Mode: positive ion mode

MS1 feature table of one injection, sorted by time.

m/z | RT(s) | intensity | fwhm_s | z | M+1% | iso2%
268.084 | 459 | 3.7e1 | 3 | - | - | -
121.104 | 459 | 3.6e1 | 9 | - | - | -
866.395 | 459 | 3.6e1 | 4 | - | - | -
683.484 | 459 | 2.9e1 | 4 | - | - | -
280.094 | 459 | 2.2e1 | 5 | - | - | -
427.188 | 459 | 1.5e1 | 7 | - | - | -
182.990 | 459 | 1.2e1 | 6 | - | - | -
487.236 | 459 | 5.9e1 | 2 | - | - | -
603.328 | 459 | 4.9e1 | 5 | - | - | -
237.150 | 459 | 4.2e1 | 4 | - | - | -
105.073 | 459 | 3.8e1 | 3 | - | - | -
569.362 | 459 | 3.6e1 | 4 | - | - | -
596.311 | 459 | 3.1e1 | 6 | - | - | -
750.318 | 459 | 2.8e1 | 6 | - | - | -
123.083 | 459 | 2.3e1 | 5 | - | - | -
409.298 | 459 | 1.6e1 | 4 | - | - | -
151.152 | 459 | 1.0e1 | 5 | - | - | -
167.145 | 460 | 3.4e1 | 5 | - | - | -
115.079 | 460 | 1.5e1 | 5 | - | - | -
387.167 | 460 | 3.2e1 | 3 | - | - | -
267.101 | 460 | 3.1e1 | 6 | - | - | -
280.100 | 461 | 2.7e1 | 8 | - | - | -
169.981 | 461 | 1.2e1 | 6 | - | - | -
497.211 | 461 | 1.3e1 | 7 | - | - | -
750.309 | 462 | 2.5e1 | 5 | - | - | -
309.105 | 462 | 1.7e1 | 3 | - | - | -
215.170 | 463 | 1.1e1 | 5 | - | - | -
484.238 | 464 | 3.5e1 | 6 | - | - | -
452.226 | 464 | 1.8e1 | 3 | - | - | -
268.085 | 464 | 3.0e1 | 5 | - | - | -
102.092 | 466 | 1.9e1 | 16 | - | - | -
186.960 | 468 | 3.0e1 | 4 | - | - | -
155.005 | 468 | 2.6e1 | 8 | - | - | -
115.971 | 469 | 1.5e1 | 4 | - | - | -
201.012 | 470 | 2.5e1 | 6 | - | - | -
128.956 | 471 | 3.9e1 | 14 | - | - | -
155.001 | 471 | 2.8e1 | 4 | - | - | -
680.258 | 471 | 1.6e1 | 4 | - | - | -
602.361 | 472 | 3.0e1 | 4 | - | - | -
115.966 | 472 | 1.4e1 | 4 | - | - | -
111.984 | 472 | 2.4e1 | 10 | - | - | -
551.322 | 472 | 1.9e1 | 3 | - | - | -
139.991 | 472 | 1.5e1 | 7 | - | - | -
111.520 | 472 | 1.1e1 | 6 | - | - | -
257.228 | 473 | 4.5e1 | 5 | - | - | -
130.971 | 473 | 3.9e1 | 23 | - | - | -
639.247 | 473 | 4.6e1 | 7 | - | - | -
283.247 | 473 | 2.7e1 | 4 | - | - | -
682.258 | 473 | 1.5e1 | 4 | - | - | -
143.961 | 473 | 1.4e1 | 12 | - | - | -
513.285 | 474 | 2.1e1 | 6 | - | - | -
531.298 | 474 | 4.5e1 | 5 | 1 | 39 | -
568.321 | 474 | 3.5e1 | 4 | - | - | -
110.021 | 475 | 2.8e1 | 38 | - | - | -
487.271 | 475 | 1.6e1 | 6 | - | - | -
529.281 | 475 | 1.5e1 | 5 | - | - | -
158.010 | 475 | 1.1e1 | 4 | - | - | -
100.514 | 476 | 1.8e1 | 6 | - | - | -
172.001 | 476 | 1.6e1 | 6 | - | - | -
680.274 | 476 | 1.3e1 | 3 | - | - | -
158.005 | 476 | 1.0e1 | 7 | - | - | -
565.304 | 476 | 1.0e1 | 3 | - | - | -
602.353 | 477 | 1.9e1 | 5 | - | - | -
145.931 | 478 | 1.2e1 | 5 | - | - | -
638.240 | 478 | 4.1e1 | 6 | - | - | -
112.019 | 479 | 3.5e1 | 26 | - | - | -
301.256 | 479 | 4.7e1 | 7 | - | - | -
185.988 | 479 | 1.5e1 | 9 | - | - | -
607.319 | 480 | 1.4e1 | 4 | - | - | -
201.011 | 480 | 2.2e1 | 3 | - | - | -
100.512 | 480 | 2.0e1 | 9 | - | - | -
547.288 | 480 | 1.5e1 | 4 | - | - | -
154.997 | 482 | 2.5e1 | 4 | - | - | -
513.277 | 483 | 1.1e1 | 5 | - | - | -
639.237 | 483 | 1.6e1 | 5 | - | - | -
505.257 | 483 | 1.5e1 | 2 | - | - | -
149.027 | 485 | 2.3e1 | 7 | - | - | -
111.523 | 485 | 1.1e1 | 6 | - | - | -
130.968 | 486 | 3.9e1 | 14 | - | - | -
186.964 | 486 | 3.2e1 | 4 | - | - | -
111.987 | 486 | 1.9e1 | 4 | - | - | -
102.094 | 488 | 2.2e1 | 20 | - | - | -
143.964 | 488 | 1.4e1 | 6 | - | - | -
549.303 | 489 | 1.2e1 | 2 | - | - | -
112.016 | 490 | 3.8e1 | 5 | - | - | -
155.002 | 490 | 2.6e1 | 6 | - | - | -
169.985 | 490 | 1.4e1 | 6 | - | - | -
128.954 | 492 | 5.2e1 | 18 | - | - | -
112.964 | 492 | 1.0e1 | 8 | - | - | -
182.989 | 493 | 2.8e1 | 15 | - | - | -
102.036 | 493 | 1.0e1 | 4 | - | - | -
155.001 | 494 | 2.9e1 | 9 | - | - | -
143.961 | 494 | 1.6e1 | 4 | - | - | -
115.968 | 495 | 1.2e1 | 5 | - | - | -
128.953 | 496 | 3.9e1 | 15 | - | - | -
112.020 | 499 | 3.4e1 | 6 | - | - | -
1464.213 | 499 | 1.1e1 | 4 | - | - | -
186.964 | 500 | 3.4e1 | 7 | - | - | -
115.968 | 500 | 1.6e1 | 7 | - | - | -
112.519 | 501 | 1.1e1 | 6 | - | - | -
228.197 | 502 | 1.9e1 | 5 | - | - | -
112.960 | 502 | 1.6e1 | 4 | - | - | -
102.097 | 502 | 1.6e1 | 10 | - | - | -
142.969 | 502 | 1.2e1 | 7 | - | - | -
241.893 | 503 | 1.2e1 | 2 | - | - | -
111.522 | 503 | 1.3e1 | 12 | - | - | -
128.957 | 505 | 4.6e1 | 12 | - | - | -
185.981 | 505 | 1.1e1 | 6 | - | - | -
201.011 | 506 | 1.9e1 | 4 | - | - | -
102.094 | 506 | 1.5e1 | 13 | - | - | -
111.983 | 506 | 1.2e1 | 3 | - | - | -
100.015 | 508 | 1.1e1 | 4 | - | - | -
130.970 | 509 | 4.2e1 | 17 | - | - | -
111.520 | 509 | 1.3e1 | 6 | - | - | -
182.989 | 512 | 2.5e1 | 7 | - | - | -
128.956 | 512 | 4.9e1 | 39 | - | - | -
155.002 | 513 | 2.8e1 | 14 | - | - | -
169.975 | 514 | 1.4e1 | 5 | - | - | -
241.885 | 514 | 1.5e1 | 5 | - | - | -
186.962 | 515 | 3.4e1 | 19 | - | - | -
265.106 | 515 | 1.6e1 | 4 | - | - | -
169.979 | 515 | 1.2e1 | 4 | - | - | -
100.511 | 516 | 1.9e1 | 16 | - | - | -
113.067 | 516 | 1.0e1 | 7 | - | - | -
111.986 | 517 | 2.1e1 | 5 | - | - | -
102.094 | 518 | 1.7e1 | 14 | - | - | -
159.974 | 519 | 1.3e1 | 5 | - | - | -
387.178 | 519 | 1.0e1 | 2 | - | - | -
184.997 | 519 | 9.2e0 | 5 | - | - | -
158.005 | 520 | 1.6e1 | 5 | - | - | -
111.523 | 521 | 1.4e1 | 4 | - | - | -
113.967 | 522 | 6.3e1 | 16 | - | - | -
143.967 | 523 | 1.3e1 | 6 | - | - | -
110.019 | 526 | 2.2e1 | 3 | - | - | -
182.991 | 527 | 2.0e1 | 3 | - | - | -
139.988 | 527 | 1.7e1 | 4 | - | - | -
140.999 | 530 | 1.2e1 | 6 | - | - | -
110.024 | 531 | 2.0e1 | 3 | - | - | -
111.523 | 531 | 1.8e1 | 11 | - | - | -
117.966 | 531 | 9.2e0 | 9 | - | - | -
130.969 | 532 | 3.9e1 | 46 | - | - | -
169.985 | 533 | 1.3e1 | 4 | - | - | -
115.970 | 533 | 1.7e1 | 7 | - | - | -
186.961 | 534 | 3.4e1 | 5 | - | - | -
201.008 | 535 | 2.0e1 | 4 | - | - | -
334.243 | 535 | 1.1e1 | 5 | - | - | -
130.974 | 537 | 2.8e1 | 5 | - | - | -
110.020 | 537 | 2.3e1 | 8 | - | - | -
158.968 | 538 | 5.5e1 | 4 | - | - | -
405.214 | 539 | 4.3e1 | 2 | - | - | -
369.181 | 539 | 3.3e1 | 6 | - | - | -
369.171 | 540 | 3.0e1 | 15 | - | - | -
171.994 | 540 | 1.4e1 | 8 | - | - | -
268.137 | 540 | 1.4e1 | 7 | - | - | -
288.283 | 540 | 9.9e0 | 3 | - | - | -
410.173 | 541 | 3.1e1 | 10 | - | - | -
102.091 | 542 | 1.3e1 | 4 | - | - | -
147.069 | 542 | 1.1e1 | 4 | - | - | -
486.102 | 543 | 3.8e1 | 4 | - | - | -
426.135 | 543 | 1.1e1 | 5 | - | - | -
186.959 | 544 | 2.4e1 | 7 | - | - | -
184.991 | 544 | 1.3e1 | 10 | - | - | -
113.021 | 544 | 1.0e1 | 4 | - | - | -
142.966 | 544 | 9.6e0 | 8 | - | - | -
419.230 | 545 | 4.2e1 | 22 | - | - | -
111.523 | 545 | 1.5e1 | 3 | - | - | -
106.076 | 545 | 1.1e1 | 4 | - | - | -
389.191 | 546 | 3.4e1 | 4 | - | - | -
488.264 | 546 | 1.4e1 | 5 | - | - | -
159.964 | 546 | 1.0e1 | 2 | - | - | -
433.247 | 547 | 5.7e1 | 14 | - | - | -
169.986 | 548 | 1.0e1 | 4 | - | - | -
235.014 | 548 | 1.3e1 | 5 | - | - | -
101.075 | 549 | 1.0e1 | 8 | - | - | -
425.140 | 551 | 2.1e1 | 4 | - | - | -
155.001 | 552 | 2.7e1 | 5 | - | - | -
404.205 | 553 | 6.0e1 | 7 | - | - | -
486.107 | 553 | 2.7e1 | 5 | - | - | -
281.103 | 553 | 2.5e1 | 7 | - | - | -
158.006 | 553 | 1.1e1 | 5 | - | - | -
112.520 | 553 | 1.0e1 | 7 | - | - | -
111.520 | 554 | 1.4e1 | 7 | - | - | -
466.227 | 555 | 4.2e1 | 5 | - | - | -
115.961 | 555 | 1.7e1 | 3 | - | - | -
147.075 | 555 | 1.0e1 | 7 | - | - | -
111.983 | 555 | 2.2e1 | 9 | - | - | -
433.241 | 556 | 5.2e1 | 4 | - | - | -
182.989 | 556 | 1.9e1 | 4 | - | - | -
404.212 | 556 | 4.7e1 | 6 | - | - | -
389.196 | 556 | 2.8e1 | 6 | - | - | -
155.004 | 556 | 2.2e1 | 6 | - | - | -
475.257 | 556 | 1.9e1 | 7 | - | - | -
102.096 | 556 | 1.8e1 | 23 | - | - | -
791.400 | 556 | 1.7e1 | 6 | - | - | -
410.172 | 556 | 1.7e1 | 4 | - | - | -
267.132 | 557 | 3.4e1 | 4 | - | - | -
186.960 | 557 | 2.8e1 | 6 | - | - | -
159.969 | 559 | 1.1e1 | 4 | - | - | -
111.986 | 560 | 1.5e1 | 4 | - | - | -
433.247 | 561 | 1.4e1 | 3 | - | - | -
